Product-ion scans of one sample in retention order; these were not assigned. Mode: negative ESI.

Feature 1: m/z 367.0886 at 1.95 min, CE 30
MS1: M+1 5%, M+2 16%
# mz	Intensity [%]
367.089	100
351.057	13
315.724	6
266.895	6

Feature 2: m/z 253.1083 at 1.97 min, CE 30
# mz	Intensity [%]
209.154	100
171.103	22
99.876	26
83.973	20

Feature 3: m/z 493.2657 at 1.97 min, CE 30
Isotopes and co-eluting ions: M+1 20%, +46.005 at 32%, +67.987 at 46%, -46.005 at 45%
# mz	Intensity [%]
433.013	45
188.857	35
157.816	37
61.988	36
59.014	100

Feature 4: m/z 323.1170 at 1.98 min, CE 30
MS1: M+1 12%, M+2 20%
# mz	Intensity [%]
238.725	21
150.988	100
147.161	21
52.912	21

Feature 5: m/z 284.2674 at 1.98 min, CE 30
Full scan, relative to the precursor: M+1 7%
# mz	Intensity [%]
284.268	100
234.078	9
194.098	9
59.014	15

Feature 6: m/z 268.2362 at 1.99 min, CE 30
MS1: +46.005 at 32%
# mz	Intensity [%]
268.237	100
101.804	28
98.958	24
94.702	25
66.886	24
57.497	33

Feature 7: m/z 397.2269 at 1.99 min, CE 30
# mz	Intensity [%]
397.226	100
150.712	24
61.387	25
59.014	42

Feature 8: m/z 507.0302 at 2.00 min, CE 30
# mz	Intensity [%]
456.765	12
287.283	11
284.974	100
281.250	20
61.988	19

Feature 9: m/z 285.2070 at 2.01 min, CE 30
# mz	Intensity [%]
285.210	100
264.776	20
220.236	20
104.981	18
87.009	24
59.014	55

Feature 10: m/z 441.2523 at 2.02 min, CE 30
# mz	Intensity [%]
441.252	72
426.076	10
425.076	100
357.013	17
293.071	13
236.828	6
225.009	7
159.086	6
151.094	6
66.919	6
59.014	12

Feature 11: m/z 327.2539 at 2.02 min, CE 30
# mz	Intensity [%]
327.256	66
165.403	10
150.264	9
59.014	100

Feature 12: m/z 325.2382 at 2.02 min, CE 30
# mz	Intensity [%]
325.239	100
243.195	39

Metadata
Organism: Caenorhabditis elegans
Acquired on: Thermo Orbitrap ID-X Tribrid
Preparation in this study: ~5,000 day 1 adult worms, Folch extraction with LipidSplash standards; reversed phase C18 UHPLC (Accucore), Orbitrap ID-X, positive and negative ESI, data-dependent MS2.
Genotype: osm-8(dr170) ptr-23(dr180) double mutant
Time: day 1 adult
Method: negative mode lipidomics, C18
Medium: NGM plates with OP50, 51 mM NaCl
Material: whole worms (day 1 adults)
Project: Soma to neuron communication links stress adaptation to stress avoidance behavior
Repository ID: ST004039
